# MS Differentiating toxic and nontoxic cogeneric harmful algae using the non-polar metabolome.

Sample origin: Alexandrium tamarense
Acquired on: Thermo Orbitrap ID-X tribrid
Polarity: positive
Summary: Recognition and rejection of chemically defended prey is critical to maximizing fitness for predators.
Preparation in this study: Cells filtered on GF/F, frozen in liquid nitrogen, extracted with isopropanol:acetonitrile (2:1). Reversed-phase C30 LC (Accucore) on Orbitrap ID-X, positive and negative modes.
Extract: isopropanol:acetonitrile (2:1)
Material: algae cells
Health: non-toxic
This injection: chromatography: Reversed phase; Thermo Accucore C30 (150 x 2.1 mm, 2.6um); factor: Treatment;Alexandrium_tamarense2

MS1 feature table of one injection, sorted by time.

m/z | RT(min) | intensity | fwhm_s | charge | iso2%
886.749 | 6.94 | 1.7e6 | 4 | - | -
666.603 | 6.94 | 7.7e5 | 3 | - | -
980.770 | 6.94 | 5.3e6 | 4 | 1 | -
889.702 | 6.94 | 3.7e6 | 3 | - | -
834.718 | 6.94 | 3.4e6 | 3 | 1 | 15
1178.917 | 6.94 | 3.4e6 | 4 | 1 | 43
994.786 | 6.94 | 3.1e6 | 3 | 1 | -
744.593 | 6.94 | 2.8e6 | 4 | 1 | -
889.632 | 6.94 | 2.3e6 | 3 | - | -
936.763 | 6.94 | 1.9e6 | 10 | - | -
914.724 | 6.94 | 1.8e6 | 4 | - | -
901.733 | 6.94 | 1.7e6 | 6 | - | -
902.745 | 6.94 | 1.6e6 | 7 | - | -
861.738 | 6.94 | 1.4e6 | 3 | 1 | -
781.633 | 6.94 | 1.2e6 | 4 | - | -
1028.828 | 6.94 | 1.1e6 | 10 | - | -
1192.881 | 6.94 | 1.1e6 | 3 | 1 | -
1002.776 | 6.94 | 5.9e5 | 7 | - | -
893.654 | 6.94 | 5.6e5 | 7 | - | -
1130.896 | 6.94 | 5.5e5 | 3 | - | -
982.750 | 6.95 | 5.2e6 | 6 | 1 | -
898.692 | 6.95 | 4.4e6 | 3 | - | -
872.677 | 6.95 | 4.0e6 | 4 | 1 | 23
970.786 | 6.95 | 3.2e6 | 3 | - | -
1008.765 | 6.95 | 1.5e6 | 7 | - | -
837.658 | 6.95 | 1.3e6 | 7 | - | -
780.629 | 6.95 | 1.3e6 | 6 | - | -
810.719 | 6.95 | 1.2e6 | 4 | 1 | -
900.699 | 6.95 | 1.1e6 | 5 | - | -
331.284 | 6.95 | 9.9e5 | 4 | - | -
1116.880 | 6.95 | 8.1e5 | 3 | 1 | -
797.649 | 6.95 | 5.8e5 | 5 | - | -
926.745 | 6.96 | 2.8e6 | 8 | 1 | -
965.663 | 6.96 | 2.6e6 | 4 | 1 | -
794.687 | 6.96 | 1.7e6 | 4 | 1 | -
1052.828 | 6.96 | 1.4e6 | 6 | 1 | -
947.772 | 6.96 | 1.4e6 | 3 | - | -
768.672 | 6.96 | 1.3e6 | 4 | 1 | -
1016.849 | 6.96 | 1.1e6 | 6 | 1 | -
972.708 | 6.96 | 9.2e5 | 4 | 1 | -
1829.364 | 6.96 | 8.8e5 | 4 | 1 | -
839.675 | 6.96 | 7.0e5 | 6 | - | -
1904.385 | 6.96 | 6.1e5 | 3 | - | -
946.771 | 6.97 | 2.5e6 | 5 | 1 | -
1066.843 | 6.97 | 1.1e6 | 6 | 1 | -
746.630 | 6.97 | 9.9e5 | 6 | - | -
1879.381 | 6.97 | 9.4e5 | 3 | 1 | -
856.682 | 6.97 | 9.2e5 | 4 | 1 | -
881.685 | 6.97 | 6.8e5 | 3 | - | -
631.564 | 6.97 | 5.6e5 | 5 | - | -
626.608 | 6.98 | 5.4e6 | 3 | 1 | 10
941.663 | 6.98 | 3.3e6 | 6 | 1 | 25
964.739 | 6.98 | 2.4e6 | 4 | 1 | -
948.786 | 6.98 | 1.5e6 | 4 | 1 | -
1753.335 | 6.98 | 1.2e6 | 3 | 1 | 73
1081.308 | 6.98 | 8.8e5 | 3 | 1 | 80
1313.048 | 6.98 | 8.5e5 | 3 | 1 | -
1777.335 | 6.98 | 8.2e5 | 3 | 1 | 93
1856.384 | 6.98 | 6.9e5 | 4 | - | -
778.656 | 6.98 | 6.0e5 | 2 | - | -
891.727 | 6.98 | 5.5e5 | 3 | 1 | -
978.833 | 6.99 | 4.8e6 | 4 | 1 | 24
822.661 | 6.99 | 3.6e6 | 4 | 1 | 15
839.616 | 6.99 | 3.5e6 | 3 | 1 | -
863.696 | 6.99 | 2.2e6 | 4 | - | -
1218.948 | 6.99 | 1.3e6 | 3 | 1 | -
796.645 | 6.99 | 1.1e6 | 6 | - | -
976.817 | 6.99 | 9.9e5 | 4 | 1 | -
652.624 | 6.99 | 9.8e5 | 4 | 1 | -
838.661 | 6.99 | 8.1e5 | 6 | - | -
1009.796 | 6.99 | 7.3e5 | 4 | - | -
1652.291 | 6.99 | 7.2e5 | 2 | - | -
952.760 | 7.00 | 2.2e6 | 10 | 1 | -
916.797 | 7.00 | 8.8e5 | 6 | 1 | -
963.705 | 7.00 | 8.4e5 | 3 | - | -
854.687 | 7.00 | 7.5e5 | 3 | - | -
986.782 | 7.00 | 6.7e5 | 3 | - | -
810.661 | 7.01 | 2.4e6 | 5 | 1 | -
1068.820 | 7.01 | 2.2e6 | 4 | 1 | -
892.703 | 7.01 | 1.9e6 | 4 | 1 | -
902.781 | 7.01 | 1.8e6 | 4 | 1 | -
992.791 | 7.01 | 1.6e6 | 3 | 1 | -
1573.967 | 7.01 | 1.1e6 | 3 | - | -
929.615 | 7.01 | 1.1e6 | 4 | 1 | -
740.619 | 7.01 | 1.0e6 | 3 | 1 | -
915.706 | 7.01 | 1.0e6 | 3 | - | -
1042.805 | 7.01 | 9.9e5 | 4 | 1 | -
962.781 | 7.01 | 9.8e5 | 2 | - | -
890.723 | 7.01 | 8.5e5 | 4 | - | -
868.703 | 7.01 | 8.0e5 | 4 | - | -
852.729 | 7.01 | 7.5e5 | 5 | 1 | -
876.729 | 7.01 | 7.4e5 | 8 | 1 | -
747.633 | 7.01 | 7.2e5 | 5 | - | -
808.703 | 7.02 | 2.6e6 | 4 | 1 | 17
904.760 | 7.02 | 1.8e6 | 4 | 1 | -
695.561 | 7.02 | 1.8e6 | 3 | 1 | -
954.812 | 7.02 | 1.3e6 | 9 | 1 | -
929.800 | 7.02 | 8.8e5 | 10 | - | -
942.812 | 7.02 | 8.7e5 | 7 | 1 | -
878.781 | 7.02 | 8.5e5 | 5 | 1 | -
892.797 | 7.02 | 6.0e5 | 3 | - | -
910.750 | 7.03 | 4.8e6 | 9 | 1 | 19
885.738 | 7.03 | 4.3e6 | 13 | - | -
928.739 | 7.03 | 1.8e6 | 4 | 1 | -
942.754 | 7.03 | 1.6e6 | 3 | 1 | -
846.661 | 7.03 | 1.6e6 | 4 | 1 | -
1077.758 | 7.03 | 9.2e5 | 4 | 1 | -
996.801 | 7.04 | 5.5e6 | 4 | 1 | 22
940.739 | 7.04 | 2.6e6 | 3 | - | -
917.663 | 7.04 | 2.0e6 | 4 | 1 | -
972.792 | 7.04 | 1.8e6 | 3 | - | -
1806.369 | 7.04 | 7.9e5 | 6 | - | -
980.826 | 7.04 | 6.2e5 | 6 | - | -
1056.802 | 7.05 | 3.6e6 | 3 | 1 | -
898.692 | 7.05 | 3.5e6 | 4 | - | -
899.696 | 7.05 | 3.4e6 | 4 | - | -
954.776 | 7.05 | 3.0e6 | 4 | 1 | -
1070.818 | 7.05 | 2.3e6 | 4 | 1 | -
891.647 | 7.05 | 1.9e6 | 7 | 1 | -
832.682 | 7.05 | 1.8e6 | 4 | 1 | -
784.645 | 7.05 | 1.6e6 | 6 | 1 | -
928.797 | 7.05 | 1.5e6 | 10 | - | -
1831.380 | 7.05 | 1.4e6 | 3 | 1 | -
978.812 | 7.05 | 1.1e6 | 6 | - | -
836.734 | 7.05 | 1.1e6 | 6 | - | -
988.796 | 7.05 | 1.1e6 | 5 | - | -
1881.398 | 7.05 | 1.0e6 | 3 | 1 | 49
980.791 | 7.05 | 9.0e5 | 4 | 1 | -
1857.395 | 7.05 | 8.7e5 | 3 | - | -
919.722 | 7.05 | 8.5e5 | 6 | - | -
1018.844 | 7.05 | 7.7e5 | 6 | - | -
1158.818 | 7.05 | 7.6e5 | 4 | 1 | -
862.750 | 7.05 | 7.4e5 | 8 | - | -
990.754 | 7.05 | 4.2e6 | 4 | 1 | -
1907.412 | 7.05 | 1.2e6 | 2 | 1 | -
772.645 | 7.05 | 1.2e6 | 6 | 1 | -
1782.369 | 7.05 | 8.4e5 | 9 | - | -
1606.153 | 7.05 | 7.5e5 | 4 | 1 | 75
1347.967 | 7.05 | 7.4e5 | 3 | - | -
1932.416 | 7.05 | 6.5e5 | 2 | - | -
712.738 | 7.05 | 6.4e5 | 3 | - | -
967.678 | 7.06 | 4.0e6 | 4 | 1 | 26
882.697 | 7.06 | 3.7e6 | 3 | 1 | 20
991.678 | 7.06 | 9.8e5 | 4 | 1 | -
865.690 | 7.06 | 8.3e5 | 3 | - | -
711.734 | 7.06 | 8.0e5 | 4 | - | -
756.671 | 7.06 | 6.3e5 | 3 | - | -
880.739 | 7.06 | 6.2e5 | 9 | - | -
742.635 | 7.07 | 4.3e6 | 3 | 1 | 10
697.718 | 7.07 | 2.3e6 | 4 | 1 | -
939.784 | 7.07 | 1.8e6 | 5 | - | -
888.765 | 7.07 | 1.7e6 | 5 | 1 | -
961.769 | 7.07 | 1.1e6 | 11 | - | -
915.728 | 7.07 | 8.7e5 | 5 | - | -
1805.364 | 7.07 | 7.6e5 | 5 | - | -
784.703 | 7.07 | 7.1e5 | 4 | - | -
920.770 | 7.08 | 4.3e6 | 7 | 1 | -
1056.820 | 7.08 | 2.9e6 | 4 | 1 | -
841.632 | 7.08 | 1.5e6 | 3 | 1 | 24
810.718 | 7.08 | 1.3e6 | 4 | 1 | -
1030.805 | 7.08 | 1.1e6 | 4 | 1 | -
1004.828 | 7.08 | 1.1e6 | 7 | 1 | -
1124.834 | 7.08 | 8.1e5 | 3 | 1 | -
1050.785 | 7.09 | 5.0e6 | 3 | 1 | 15
849.680 | 7.09 | 2.2e6 | 8 | 1 | -
716.619 | 7.09 | 2.0e6 | 3 | 1 | -
918.718 | 7.09 | 1.3e6 | 7 | - | -
810.697 | 7.09 | 1.1e6 | 3 | - | -
894.718 | 7.09 | 9.0e5 | 3 | - | -
989.800 | 7.09 | 8.2e5 | 5 | - | -
1250.881 | 7.09 | 7.0e5 | 3 | 1 | -
815.675 | 7.09 | 6.4e5 | 7 | 1 | -
1155.326 | 7.10 | 1.3e6 | 2 | 1 | 97
862.713 | 7.10 | 1.1e6 | 3 | 1 | -
964.796 | 7.10 | 9.1e5 | 9 | 1 | -
932.792 | 7.10 | 6.6e5 | 4 | 1 | -
968.828 | 7.10 | 6.2e5 | 10 | - | -
766.656 | 7.10 | 5.8e5 | 4 | - | -
916.739 | 7.11 | 3.1e6 | 4 | 1 | -
760.645 | 7.11 | 2.1e6 | 4 | 1 | -
1011.784 | 7.11 | 1.2e6 | 4 | - | -
1506.121 | 7.11 | 8.7e5 | 3 | 1 | -
734.630 | 7.11 | 6.4e5 | 8 | - | -
904.760 | 7.12 | 4.3e6 | 3 | 1 | -
893.663 | 7.12 | 2.8e6 | 3 | 1 | 22
994.786 | 7.12 | 2.2e6 | 3 | 1 | -
960.765 | 7.12 | 1.4e6 | 9 | - | -
1809.392 | 7.12 | 1.4e6 | 6 | 1 | 65
794.666 | 7.12 | 1.3e6 | 3 | 1 | -
863.674 | 7.12 | 1.1e6 | 8 | 1 | -
810.638 | 7.12 | 1.0e6 | 3 | 1 | -
696.614 | 7.12 | 8.9e5 | 4 | - | -
980.770 | 7.12 | 8.2e5 | 2 | 1 | -
967.739 | 7.12 | 6.3e5 | 6 | - | -
991.800 | 7.12 | 6.2e5 | 6 | - | -
1760.379 | 7.12 | 6.2e5 | 3 | - | -
1081.826 | 7.12 | 5.6e5 | 3 | - | -
950.723 | 7.13 | 3.3e6 | 3 | 1 | -
878.745 | 7.13 | 2.3e6 | 4 | 1 | -
642.603 | 7.13 | 2.2e6 | 3 | 1 | -
1859.410 | 7.13 | 2.1e6 | 4 | 1 | 91
880.761 | 7.13 | 1.1e6 | 4 | 1 | -
1000.739 | 7.13 | 9.1e5 | 4 | 1 | -
647.559 | 7.13 | 6.7e5 | 3 | - | -
993.694 | 7.14 | 3.6e6 | 4 | 1 | 24
1016.770 | 7.14 | 3.4e6 | 4 | 1 | -
1909.428 | 7.14 | 1.6e6 | 3 | 1 | 95
854.745 | 7.14 | 1.4e6 | 4 | 1 | -
1960.447 | 7.14 | 9.7e5 | 2 | 1 | -
668.619 | 7.14 | 7.3e5 | 4 | - | -
909.716 | 7.14 | 5.7e5 | 3 | 1 | -
932.734 | 7.15 | 2.4e6 | 4 | 1 | -
1018.864 | 7.15 | 1.9e6 | 6 | 1 | -
1781.366 | 7.15 | 1.1e6 | 3 | - | -
1341.079 | 7.15 | 1.0e6 | 3 | 1 | -
891.705 | 7.15 | 9.1e5 | 8 | - | -
1092.880 | 7.15 | 7.0e5 | 4 | 1 | -
1299.031 | 7.15 | 6.7e5 | 4 | 1 | -
1113.878 | 7.15 | 5.8e5 | 3 | - | -
948.786 | 7.16 | 4.5e6 | 4 | 1 | 23
1096.851 | 7.16 | 4.4e6 | 4 | 1 | -
824.677 | 7.16 | 3.2e6 | 4 | 1 | -
834.719 | 7.16 | 2.8e6 | 8 | 1 | -
1070.836 | 7.16 | 2.3e6 | 4 | 1 | -
748.645 | 7.16 | 2.1e6 | 5 | 1 | -
976.739 | 7.16 | 1.8e6 | 4 | 1 | -
1807.381 | 7.16 | 1.3e6 | 4 | 1 | -
1783.377 | 7.16 | 1.2e6 | 4 | 1 | -
1857.396 | 7.16 | 1.2e6 | 3 | 1 | -
1831.381 | 7.16 | 1.1e6 | 3 | 1 | 108
1032.880 | 7.16 | 9.6e5 | 3 | - | -
1520.172 | 7.16 | 6.5e5 | 3 | - | -
982.749 | 7.16 | 1.9e6 | 4 | 1 | -
1729.334 | 7.16 | 1.9e6 | 2 | 1 | 101
1705.332 | 7.16 | 1.5e6 | 2 | 1 | 75
1755.350 | 7.16 | 1.3e6 | 3 | 1 | -
986.781 | 7.16 | 9.4e5 | 4 | 1 | -
1114.881 | 7.16 | 8.7e5 | 3 | - | -
959.732 | 7.16 | 7.0e5 | 4 | 1 | -
841.690 | 7.16 | 6.1e5 | 14 | - | -
1008.765 | 7.16 | 5.9e5 | 3 | - | -
848.677 | 7.17 | 5.1e6 | 4 | - | -
891.647 | 7.17 | 4.2e6 | 3 | 1 | -
865.632 | 7.17 | 2.8e6 | 4 | 1 | -
928.760 | 7.17 | 2.2e6 | 6 | 1 | -
1006.843 | 7.17 | 1.3e6 | 4 | 1 | 36
891.727 | 7.17 | 1.1e6 | 2 | - | -
1020.859 | 7.17 | 8.7e5 | 3 | 1 | -
684.614 | 7.17 | 7.8e5 | 4 | - | -
945.610 | 7.17 | 6.7e5 | 3 | - | -
867.704 | 7.17 | 5.8e5 | 6 | - | -
888.765 | 7.18 | 4.7e6 | 3 | 1 | -
954.776 | 7.18 | 4.4e6 | 6 | 1 | -
786.661 | 7.18 | 4.4e6 | 5 | 1 | 13
798.661 | 7.18 | 3.9e6 | 4 | 1 | 18
718.635 | 7.18 | 3.3e6 | 3 | 1 | 14
962.781 | 7.18 | 2.0e6 | 6 | 1 | -
942.754 | 7.18 | 1.4e6 | 4 | 1 | -
782.666 | 7.18 | 1.2e6 | 4 | 1 | -
920.734 | 7.18 | 1.1e6 | 3 | 1 | -
856.739 | 7.18 | 8.8e5 | 4 | - | -
864.763 | 7.18 | 8.6e5 | 3 | - | -
1601.998 | 7.18 | 8.4e5 | 3 | 1 | -
946.613 | 7.18 | 7.9e5 | 2 | - | -
861.738 | 7.19 | 4.3e6 | 8 | - | -
1456.107 | 7.19 | 9.8e5 | 3 | 1 | 71
746.608 | 7.19 | 7.5e5 | 3 | - | -
976.760 | 7.19 | 7.2e5 | 3 | 1 | -
992.770 | 7.20 | 3.1e6 | 3 | 1 | -
478.389 | 7.20 | 3.0e6 | 17 | - | -
998.817 | 7.20 | 2.5e6 | 4 | - | -
838.750 | 7.20 | 2.4e6 | 4 | 1 | 24
864.765 | 7.20 | 1.4e6 | 3 | 1 | -
944.828 | 7.20 | 7.0e5 | 4 | 1 | -
587.467 | 7.20 | 6.6e5 | 4 | - | -
279.159 | 7.20 | 6.3e5 | 38 | - | -
969.694 | 7.21 | 3.6e6 | 3 | 1 | 28
919.679 | 7.21 | 1.2e6 | 5 | - | -
1419.137 | 7.21 | 1.0e6 | 4 | 1 | 68
1230.347 | 7.21 | 1.0e6 | 3 | 1 | 55
1911.443 | 7.21 | 8.0e5 | 2 | 1 | 97
1002.755 | 7.21 | 7.1e5 | 4 | 1 | -
1021.805 | 7.21 | 6.1e5 | 4 | - | -
1019.710 | 7.22 | 5.5e6 | 3 | 1 | 24
1042.786 | 7.22 | 3.7e6 | 3 | 1 | -
865.689 | 7.22 | 2.1e6 | 6 | 1 | -
862.740 | 7.22 | 1.6e6 | 5 | - | -
1961.460 | 7.22 | 1.1e6 | 2 | 1 | -
984.765 | 7.22 | 8.6e5 | 3 | - | -
1229.346 | 7.22 | 7.8e5 | 3 | - | -
926.723 | 7.23 | 3.8e6 | 5 | 1 | 19
912.765 | 7.23 | 3.8e6 | 8 | - | -
992.849 | 7.23 | 2.9e6 | 3 | 1 | 21
1006.865 | 7.23 | 1.5e6 | 4 | 1 | -
906.776 | 7.23 | 9.7e5 | 7 | 1 | -
1445.154 | 7.23 | 8.7e5 | 4 | 1 | 71
868.760 | 7.23 | 8.7e5 | 3 | - | -
931.816 | 7.23 | 7.2e5 | 11 | - | -
843.647 | 7.24 | 3.2e6 | 4 | 1 | 13
1835.412 | 7.24 | 1.3e6 | 4 | 1 | 97
895.758 | 7.24 | 1.1e6 | 3 | - | -
1659.349 | 7.24 | 6.5e5 | 2 | 1 | -
834.698 | 7.24 | 6.1e5 | 3 | - | -
1070.817 | 7.24 | 5.9e5 | 3 | 1 | -
786.701 | 7.25 | 4.1e6 | 4 | 1 | -
800.716 | 7.25 | 1.8e6 | 4 | 1 | -
894.754 | 7.25 | 1.1e6 | 4 | - | -
1885.427 | 7.25 | 1.0e6 | 4 | 1 | 106
917.722 | 7.25 | 6.8e5 | 13 | - | -
916.739 | 7.26 | 5.1e6 | 3 | 1 | -
867.647 | 7.26 | 3.2e6 | 4 | 1 | -
1709.365 | 7.26 | 3.0e6 | 3 | 1 | 57
1759.381 | 7.26 | 2.5e6 | 3 | 1 | -
173.449 | 7.26 | 1.2e6 | 8 | - | -
1683.351 | 7.26 | 1.2e6 | 3 | 1 | 75
896.734 | 7.26 | 9.2e5 | 3 | - | -
760.622 | 7.26 | 8.5e5 | 3 | - | -
1009.862 | 7.26 | 7.2e5 | 3 | - | -
1764.337 | 7.26 | 6.8e5 | 3 | 1 | 103
909.737 | 7.26 | 6.6e5 | 4 | - | -
730.614 | 7.26 | 6.4e5 | 4 | 1 | -
1733.366 | 7.27 | 3.0e6 | 3 | 1 | 82
900.707 | 7.27 | 2.3e6 | 6 | - | -
1708.354 | 7.27 | 1.5e6 | 2 | - | -
930.812 | 7.27 | 1.4e6 | 9 | - | -
1785.396 | 7.27 | 1.0e6 | 6 | - | -
1715.324 | 7.27 | 9.2e5 | 3 | - | -
1738.321 | 7.27 | 8.6e5 | 2 | 1 | -
1008.859 | 7.27 | 6.3e5 | 8 | - | -
876.708 | 7.28 | 4.6e6 | 4 | - | -
774.661 | 7.28 | 2.2e6 | 7 | 1 | 17
906.812 | 7.28 | 1.9e6 | 4 | 1 | -
919.758 | 7.28 | 1.5e6 | 6 | - | -
913.620 | 7.28 | 1.3e6 | 4 | 1 | -
1861.425 | 7.28 | 1.2e6 | 6 | 1 | 90
832.740 | 7.28 | 9.2e5 | 5 | 1 | -
920.828 | 7.28 | 9.0e5 | 4 | - | -
744.651 | 7.28 | 8.8e5 | 2 | - | -
869.723 | 7.28 | 5.8e5 | 6 | - | -
943.736 | 7.28 | 5.7e5 | 7 | - | -
862.750 | 7.28 | 4.1e6 | 7 | 1 | -
968.770 | 7.28 | 2.7e6 | 4 | 1 | -
870.755 | 7.28 | 1.1e6 | 4 | 1 | -
946.749 | 7.28 | 9.7e5 | 6 | 1 | -
810.718 | 7.28 | 8.9e5 | 6 | 1 | -
982.786 | 7.28 | 7.1e5 | 4 | 1 | -
981.832 | 7.28 | 6.4e5 | 9 | - | -
944.740 | 7.28 | 5.7e5 | 8 | 1 | -
1096.852 | 7.29 | 2.9e6 | 4 | 1 | 25
856.739 | 7.29 | 2.0e6 | 3 | 1 | -
956.828 | 7.29 | 1.8e6 | 5 | 1 | -
901.711 | 7.29 | 1.7e6 | 13 | - | -
932.828 | 7.29 | 1.2e6 | 5 | 1 | -
882.755 | 7.29 | 1.1e6 | 5 | 1 | -
892.708 | 7.29 | 1.0e6 | 7 | - | -
880.761 | 7.29 | 1.0e6 | 4 | 1 | -
914.776 | 7.29 | 8.7e5 | 10 | 1 | -
971.847 | 7.29 | 8.6e5 | 4 | - | -
966.812 | 7.29 | 7.4e5 | 6 | 1 | -
1161.962 | 7.29 | 6.9e5 | 3 | - | -
820.703 | 7.29 | 6.1e5 | 3 | - | -
1160.958 | 7.29 | 5.9e5 | 2 | - | -
951.842 | 7.29 | 5.8e5 | 3 | - | -
946.844 | 7.29 | 5.7e5 | 3 | 1 | -
995.710 | 7.30 | 4.3e6 | 3 | 1 | 26
737.608 | 7.30 | 3.7e6 | 3 | 1 | -
1018.786 | 7.30 | 2.5e6 | 3 | 1 | 31
890.781 | 7.30 | 1.5e6 | 7 | 1 | 28
1964.479 | 7.30 | 1.3e6 | 2 | - | -
864.765 | 7.30 | 1.2e6 | 5 | - | -
812.734 | 7.30 | 1.0e6 | 5 | 1 | -
1913.460 | 7.30 | 9.9e5 | 3 | 1 | 88
1146.942 | 7.30 | 8.8e5 | 3 | 1 | -
970.843 | 7.30 | 8.6e5 | 6 | - | -
1046.817 | 7.30 | 6.8e5 | 3 | - | -
1086.818 | 7.30 | 6.4e5 | 2 | - | -
1544.082 | 7.30 | 6.3e5 | 2 | - | -
369.352 | 7.30 | 5.8e5 | 8 | - | -
754.635 | 7.31 | 4.2e6 | 4 | 1 | 14
945.694 | 7.31 | 3.8e6 | 4 | 1 | 28
962.781 | 7.31 | 2.1e6 | 4 | 1 | -
1110.848 | 7.31 | 1.8e6 | 4 | 1 | 26
1006.843 | 7.31 | 1.5e6 | 4 | 1 | -
1125.868 | 7.31 | 1.1e6 | 2 | 1 | -
698.630 | 7.31 | 9.5e5 | 4 | 1 | -
1124.864 | 7.31 | 9.4e5 | 3 | - | -
1021.862 | 7.31 | 8.6e5 | 3 | - | -
810.697 | 7.31 | 8.4e5 | 4 | - | -
1045.726 | 7.31 | 8.0e5 | 2 | - | -
782.666 | 7.31 | 5.7e5 | 3 | - | -
952.739 | 7.32 | 1.7e6 | 3 | 1 | -
720.650 | 7.32 | 1.0e6 | 4 | 1 | -
1837.427 | 7.32 | 9.7e5 | 4 | 1 | -
1887.443 | 7.32 | 5.7e5 | 3 | 1 | 87
1402.968 | 7.33 | 2.7e6 | 3 | 1 | 41
1012.796 | 7.33 | 1.2e6 | 5 | 1 | -
784.703 | 7.33 | 9.0e5 | 6 | - | -
1084.852 | 7.33 | 6.6e5 | 8 | - | -
935.754 | 7.33 | 5.6e5 | 7 | - | -
838.750 | 7.34 | 2.7e6 | 4 | 1 | -
